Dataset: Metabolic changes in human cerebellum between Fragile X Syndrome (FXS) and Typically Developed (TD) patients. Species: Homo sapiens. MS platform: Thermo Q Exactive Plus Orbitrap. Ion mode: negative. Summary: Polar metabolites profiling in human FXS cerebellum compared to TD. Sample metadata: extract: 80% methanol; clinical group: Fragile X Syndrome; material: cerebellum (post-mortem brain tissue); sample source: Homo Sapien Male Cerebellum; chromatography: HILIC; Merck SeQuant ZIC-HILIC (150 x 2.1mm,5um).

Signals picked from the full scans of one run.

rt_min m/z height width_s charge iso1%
11.56 118.040 5.9e4 6 - -
11.56 82.028 5.4e4 12 - -
11.56 133.051 5.1e4 7 - -
11.56 162.066 4.8e4 6 - -
11.56 147.067 4.7e4 7 - -
11.56 135.894 4.4e4 15 - -
11.56 105.045 4.3e4 9 - -
11.56 202.073 3.8e4 6 - -
11.56 124.051 3.6e4 9 - -
11.56 110.999 3.5e4 20 - -
11.56 125.035 3.2e4 9 - -
11.56 111.055 2.8e4 17 - -
11.56 110.024 2.8e4 39 - -
11.56 110.035 2.5e4 7 - -
11.56 225.089 2.4e4 3 - -
11.56 132.899 2.2e4 10 - -
11.56 248.973 2.2e4 9 - -
11.56 96.976 2.0e4 26 - -
11.59 134.894 2.0e5 6 - -
11.59 138.940 2.5e4 47 - -
11.59 122.032 2.0e4 65 - -
11.59 129.018 1.8e4 9 - -
11.59 260.849 1.8e4 13 - -
11.61 91.021 1.9e5 4 - -
11.61 116.930 7.6e4 6 - -
11.61 150.001 2.1e4 39 - -
11.61 215.906 1.9e4 17 - -
11.61 201.113 1.8e4 39 - -
11.64 157.086 1.2e5 20 - -
11.64 116.923 3.2e4 17 - -
11.64 90.026 2.1e4 12 - -
11.64 112.050 1.8e4 15 - -
11.66 92.928 2.0e5 38 - -
11.66 115.039 1.1e5 6 - -
11.66 78.958 7.4e4 90 - -
11.66 180.957 2.1e4 25 - -
11.66 184.967 2.0e4 34 - -
11.66 96.976 1.8e4 7 - -
11.66 207.139 1.7e4 20 - -
11.69 131.035 8.7e4 6 - -
11.69 147.067 3.1e4 9 - -
11.69 202.073 3.1e4 7 - -
11.69 164.046 2.3e4 7 - -
11.69 228.089 1.9e4 6 - -
11.69 214.072 1.7e4 6 - -
11.71 145.051 1.5e5 7 - -
11.71 148.051 7.9e4 9 - -
11.71 163.062 7.1e4 9 - -
11.71 136.051 6.9e4 13 - -
11.71 91.029 6.7e4 13 - -
11.71 120.056 6.3e4 7 - -
11.71 134.035 5.9e4 10 - -
11.71 92.024 4.6e4 15 - -
11.71 121.051 4.4e4 10 - -
11.71 189.077 3.9e4 9 - -
11.71 107.024 3.6e4 9 - -
11.71 124.050 3.0e4 7 - -
11.71 177.077 2.8e4 7 - -
11.71 225.089 2.7e4 3 - -
11.71 149.046 2.4e4 7 - -
11.71 166.061 1.8e4 6 - -
11.73 136.918 5.0e4 55 - -
11.73 97.028 3.7e4 32 - -
11.73 139.050 2.4e4 10 - -
11.73 220.887 2.2e4 13 - -
11.73 233.908 1.7e4 4 - -
11.76 101.060 1.2e5 22 - -
11.78 107.035 2.0e5 6 - -
11.78 162.913 2.1e4 23 - -
11.78 138.019 1.9e4 6 - -
11.78 123.019 1.7e4 12 - -
11.81 131.034 4.3e4 20 - -
11.83 115.039 1.3e5 12 - -
11.83 116.923 2.6e4 6 - -
11.83 133.065 2.1e4 15 - -
11.83 180.957 1.9e4 48 - -
11.86 92.928 1.9e5 12 - -
11.88 168.910 2.0e4 19 - -
11.88 190.848 2.0e4 12 - -
11.88 99.007 1.9e4 19 - -
11.90 192.854 2.3e4 45 - -
11.90 111.044 2.2e4 77 - -
11.93 155.070 2.7e4 48 - -
11.95 115.039 1.4e5 19 - -
11.95 136.918 5.7e4 29 - -
11.95 213.149 2.6e4 38 - -
11.95 215.906 1.8e4 17 - -
11.95 197.154 1.8e4 12 - -
11.95 167.070 1.7e4 10 - -
11.98 100.984 1.7e5 10 - -
11.98 74.992 3.7e4 20 - -
12.00 183.967 3.3e4 216 - -
12.00 87.019 2.1e4 15 - -
12.00 220.101 2.0e4 6 - -
12.02 194.876 3.2e4 39 - -
12.02 164.954 2.1e4 39 - -
12.05 92.928 1.8e5 23 - -
12.05 161.893 6.9e4 48 - -
12.05 183.138 1.9e4 17 - -
12.05 85.998 1.8e4 6 - -
12.07 100.984 1.7e5 9 - -
12.07 129.018 2.3e4 13 - -
12.07 182.874 1.9e4 12 - -
12.10 132.056 1.6e5 6 - -
12.10 148.051 1.1e5 7 - -
12.10 163.062 9.5e4 6 - -
12.10 91.029 8.5e4 6 - -
12.10 136.051 8.4e4 7 - -
12.10 157.051 7.1e4 7 - -
12.10 130.040 6.3e4 6 - -
12.10 92.024 6.1e4 6 - -
12.10 131.035 5.3e4 6 - -
12.10 186.078 4.9e4 6 - -
12.10 175.062 4.4e4 6 - -
12.10 110.035 4.2e4 6 - -
12.10 108.019 3.6e4 7 - -
12.10 124.051 3.2e4 6 - -
12.10 139.050 2.7e4 6 - -
12.15 101.034 3.0e4 35 - -
12.15 132.899 1.9e4 9 - -
12.19 96.968 2.0e5 7 - -
12.19 107.035 1.9e5 6 - -
12.19 116.931 6.3e4 9 - -
12.19 131.034 5.5e4 13 - -
12.19 150.066 4.1e4 15 - -
12.19 133.051 4.0e4 6 - -
12.19 186.078 3.2e4 4 - -
12.19 118.040 3.1e4 4 - -
12.19 225.089 2.6e4 4 - -
12.22 196.903 2.2e4 10 - -
12.22 99.044 2.1e4 45 - -
12.22 200.173 1.9e4 20 - -
12.24 190.858 5.2e4 273 - -
12.24 170.081 1.9e4 39 - -
12.24 162.913 1.7e4 15 - -
12.27 121.028 2.0e5 10 - -
12.29 129.055 1.4e5 48 - -
12.29 74.992 4.1e4 19 - -
12.32 100.984 1.7e5 15 - -
12.32 182.874 1.9e4 6 - -
12.34 118.008 2.3e4 9 - -
12.34 150.001 2.1e4 9 - -
12.34 138.019 2.0e4 22 - -
12.34 184.967 1.9e4 35 - -
12.34 207.138 1.8e4 13 - -
12.36 183.138 2.1e4 17 - -
12.36 183.102 2.0e4 39 - -
12.39 145.097 1.5e5 7 - -
12.39 163.062 7.0e4 9 - -
12.39 150.066 4.4e4 9 - -
12.39 133.051 3.3e4 10 - -
12.39 186.114 2.1e4 12 - -
12.41 84.008 1.6e5 19 - -
12.41 101.060 1.3e5 39 - -
12.41 121.051 3.4e4 7 - -
12.41 116.931 2.7e4 9 - -
12.44 196.903 2.9e4 16 - -
12.44 174.915 2.3e4 28 - -
12.44 151.039 2.0e4 76 - -
12.44 96.976 2.0e4 35 - -
12.46 230.151 3.2e4 16 - -
12.48 201.113 2.0e4 26 - -
12.48 125.060 1.7e4 23 - -
12.51 115.039 1.5e5 35 - -
12.51 118.926 1.3e5 68 - -
12.51 170.996 3.0e4 23 - -
12.51 219.028 2.5e4 12 - -
12.51 147.027 2.1e4 25 - -
12.53 87.044 1.3e5 58 - -
12.53 220.146 2.7e4 15 - -
12.53 185.090 2.4e4 16 - -
12.53 303.011 2.3e4 6 - -
12.53 285.000 1.9e4 17 - -
12.56 132.056 2.0e5 9 - -
12.56 96.968 2.0e5 10 - -
12.56 100.984 1.8e5 12 - -
12.56 148.051 1.5e5 7 - -
12.56 136.051 1.4e5 7 - -
12.56 131.035 1.4e5 7 - -
12.56 122.035 1.4e5 7 - -
12.56 163.062 1.3e5 7 - -
12.56 134.035 1.2e5 7 - -
12.56 121.051 1.1e5 6 - -
12.56 92.024 9.8e4 7 - -
12.56 175.062 8.5e4 7 - -
12.56 157.051 8.5e4 9 - -
12.56 120.056 7.9e4 10 - -
12.56 150.066 7.8e4 9 - -
12.56 82.028 7.8e4 7 - -
12.56 186.078 7.8e4 7 - -
12.56 130.040 7.1e4 9 - -
12.56 118.040 6.9e4 7 - -
12.56 147.067 6.8e4 7 - -
12.56 110.035 6.3e4 7 - -
12.56 107.024 5.9e4 9 - -
12.56 177.077 4.6e4 6 - -
12.56 111.055 4.3e4 7 - -
12.56 198.078 4.0e4 9 - -
12.56 173.046 3.5e4 6 - -
12.56 146.071 3.3e4 7 - -
12.56 97.028 2.8e4 4 - -
12.56 263.019 2.8e4 13 - -
12.56 116.024 2.8e4 6 - -
12.56 228.089 2.3e4 7 - -
12.56 99.007 2.0e4 17 - -
12.58 164.954 2.0e4 28 - -
12.58 150.001 1.8e4 25 - -
12.61 92.928 1.8e5 19 - -
12.61 216.089 3.0e4 7 - -
12.61 151.050 2.1e4 6 - -
12.61 192.854 1.9e4 20 - -
12.61 168.910 1.8e4 28 - -
12.63 172.142 2.6e4 109 - -
12.63 174.915 2.3e4 20 - -
12.63 180.957 2.0e4 20 - -
12.63 183.102 1.8e4 35 - -
12.68 100.003 2.4e4 41 - -
12.70 131.035 1.0e5 6 - -
12.70 133.051 8.5e4 6 - -
12.70 175.062 7.3e4 6 - -
12.70 130.040 6.8e4 6 - -
12.70 189.077 5.8e4 6 - -
12.70 187.062 4.8e4 4 - -
12.70 144.056 4.1e4 6 - -
12.70 228.089 3.0e4 4 - -
12.70 225.089 2.9e4 4 - -
12.70 139.050 2.9e4 7 - -
12.70 123.019 2.1e4 6 - -
12.70 241.084 1.8e4 4 - -
12.70 242.104 1.8e4 3 - -
12.73 114.950 2.0e4 16 - -
12.73 355.188 2.0e4 22 - -
12.75 116.923 3.3e4 12 - -
12.75 188.939 2.8e4 42 - -
12.75 184.967 2.2e4 102 - -
12.78 101.060 1.3e5 9 - -
12.78 155.070 2.9e4 42 - -
12.78 111.055 2.7e4 16 - -
12.78 85.998 2.1e4 15 - -
12.80 92.928 1.8e5 20 - -
12.80 91.029 7.5e4 12 - -
12.80 186.078 3.9e4 6 - -
12.80 173.046 2.7e4 7 - -
12.80 138.066 2.4e4 7 - -
12.80 184.062 2.4e4 7 - -
12.80 159.527 2.3e4 12 - -
12.80 240.051 1.8e4 10 1 12
12.80 302.052 7.5e4 12 1 13
12.82 136.051 7.6e4 9 - -
12.82 162.066 4.1e4 6 - -
12.82 147.067 3.8e4 10 - -
12.82 187.062 3.7e4 6 - -
12.82 125.035 3.3e4 12 - -
12.82 111.044 2.9e4 54 - -
12.83 342.044 3.8e4 13 1 14
12.85 105.045 4.3e4 10 - -
12.85 124.050 3.8e4 9 - -
12.85 110.999 2.1e4 86 - -
12.85 188.057 2.0e4 6 - -
12.85 144.915 1.9e4 25 - -
12.85 137.023 1.8e4 9 - -
12.87 84.008 1.7e5 68 - -
12.87 131.035 6.4e4 15 - -
12.87 141.055 2.2e4 32 - -
12.87 127.050 2.0e4 16 - -
12.87 228.089 1.8e4 9 - -
12.90 106.917 1.9e4 7 - -
12.90 125.060 1.8e4 9 - -
12.92 134.894 1.8e5 35 - -
12.92 96.968 1.7e5 62 - -
12.92 97.028 3.6e4 22 - -
12.92 116.923 3.0e4 9 - -
12.92 126.055 2.6e4 57 - -
12.92 186.114 1.8e4 28 - -
12.94 199.097 2.5e4 71 - -
12.94 229.024 2.5e4 13 - -
12.94 99.044 2.3e4 39 - -
12.94 201.113 2.0e4 29 - -
12.94 174.101 2.0e4 16 - -
12.94 156.066 1.9e4 12 - -
12.95 313.022 1.7e4 16 - -
12.97 118.926 1.2e5 19 - -
12.99 131.082 1.2e5 19 - -
12.99 235.079 5.9e4 17 - -
12.99 211.060 3.5e4 20 - -
12.99 118.008 2.0e4 12 - -
12.99 251.053 1.9e4 15 - -
13.00 313.007 3.1e4 19 - -
13.02 195.086 1.2e5 22 1 8
13.02 170.081 2.8e4 12 - -
13.02 111.055 2.1e4 6 - -
13.02 258.082 1.9e4 15 - -
13.04 178.059 3.5e4 15 - -
13.04 202.943 2.0e4 17 - -
13.04 301.051 1.9e4 19 - -
13.09 116.923 3.0e4 12 - -
13.09 107.049 2.4e4 87 - -
13.09 143.034 1.9e4 22 - -
13.11 201.906 3.8e4 137 - -
13.11 168.910 1.7e4 57 - -
13.14 107.035 1.8e5 7 - -
13.14 132.056 1.4e5 7 - -
13.14 163.062 7.7e4 13 - -
13.14 107.043 3.7e4 6 - -
13.14 108.019 3.5e4 10 - -
13.14 149.046 3.5e4 9 - -
13.14 118.040 3.4e4 19 - -
13.14 166.061 2.4e4 13 - -
13.14 198.078 2.1e4 12 - -
13.16 186.078 4.4e4 7 - -
13.16 121.051 4.2e4 12 - -
13.16 200.173 2.4e4 49 - -
13.16 122.032 2.3e4 33 - -
13.16 110.035 2.3e4 10 - -
13.16 111.055 2.0e4 9 - -
13.16 119.024 1.9e4 7 - -
13.16 138.019 1.9e4 32 - -
13.16 228.089 1.9e4 6 - -
13.16 220.101 1.9e4 6 - -
13.16 146.035 1.8e4 7 - -
13.16 214.071 1.7e4 9 - -
13.19 115.039 1.5e5 16 - -
13.19 101.060 1.3e5 20 - -
13.19 99.007 2.4e4 73 - -
13.21 186.114 1.9e4 7 - -
13.23 147.027 2.8e4 23 - -
13.23 248.973 2.1e4 3 - -
13.26 120.065 9.0e4 60 - -
13.26 97.028 2.7e4 6 - -
13.26 118.008 2.0e4 15 - -
13.26 133.065 2.0e4 52 - -
13.26 108.044 1.7e4 7 - -
13.28 129.055 1.5e5 32 - -
13.28 87.044 1.3e5 83 - -
13.28 180.957 2.7e4 6 - -
13.28 183.138 2.2e4 22 - -
13.28 139.050 1.8e4 15 - -
13.31 226.844 2.4e4 7 - -
13.31 191.019 2.0e4 26 - -
13.33 130.040 2.8e4 10 - -
13.33 202.073 2.2e4 6 - -
13.33 187.062 2.1e4 10 - -
13.36 94.992 1.4e5 107 - -
13.36 136.918 4.7e4 147 - -
13.36 74.992 3.9e4 67 - -
13.36 133.051 3.1e4 12 - -
13.36 175.062 3.1e4 10 - -
13.36 147.067 2.6e4 10 - -
13.36 149.046 2.2e4 6 - -
13.38 92.928 1.8e5 22 - -
13.38 101.060 1.2e5 15 - -
13.38 218.864 1.9e4 22 - -
13.38 195.138 1.8e4 10 - -
13.40 114.933 1.9e5 9 - -
13.40 116.932 2.7e4 25 - -
13.40 164.954 2.6e4 12 - -
13.40 215.906 2.5e4 38 - -
13.40 72.008 2.5e4 28 - -
13.40 125.060 2.1e4 22 - -
13.40 142.050 1.9e4 19 - -
13.40 213.143 1.8e4 15 - -
13.43 112.050 1.9e4 13 - -
13.45 118.040 6.8e4 12 - -
13.45 105.045 5.9e4 17 - -
13.45 224.916 1.9e4 6 - -
13.45 172.970 1.7e4 12 - -
13.48 92.928 1.9e5 23 - -
13.48 97.028 3.3e4 12 - -
13.48 173.046 3.1e4 17 - -
13.48 116.024 2.4e4 10 - -
13.48 172.894 1.9e4 20 - -
13.53 94.992 1.5e5 22 - -
13.53 183.102 2.2e4 23 - -
13.53 150.001 1.9e4 36 - -
13.55 132.056 1.7e5 16 - -
13.55 98.023 1.3e5 475 - -
13.55 130.040 6.7e4 10 - -
13.55 202.073 3.1e4 12 - -
13.55 116.923 3.1e4 12 - -
13.55 184.062 2.7e4 9 - -
13.55 118.008 2.4e4 13 - -
13.55 216.089 2.3e4 9 - -
13.55 137.939 2.1e4 23 - -
13.55 85.998 1.9e4 33 - -
13.55 191.057 1.7e4 9 - -
13.57 83.024 2.0e5 6 - -
13.57 100.984 1.8e5 61 - -
13.57 145.051 1.7e5 12 - -
13.57 148.051 1.5e5 12 - -
13.57 136.051 1.3e5 12 - -
13.57 134.035 1.1e5 12 - -
13.57 163.062 9.7e4 12 - -
13.57 91.029 9.7e4 12 - -
13.57 122.035 9.7e4 12 - -
13.57 92.024 9.6e4 12 - -
13.57 131.035 9.2e4 9 - -
13.57 121.040 8.7e4 122 - -
13.57 121.051 7.8e4 12 - -
13.57 175.062 7.5e4 12 - -
13.57 120.056 7.0e4 17 - -
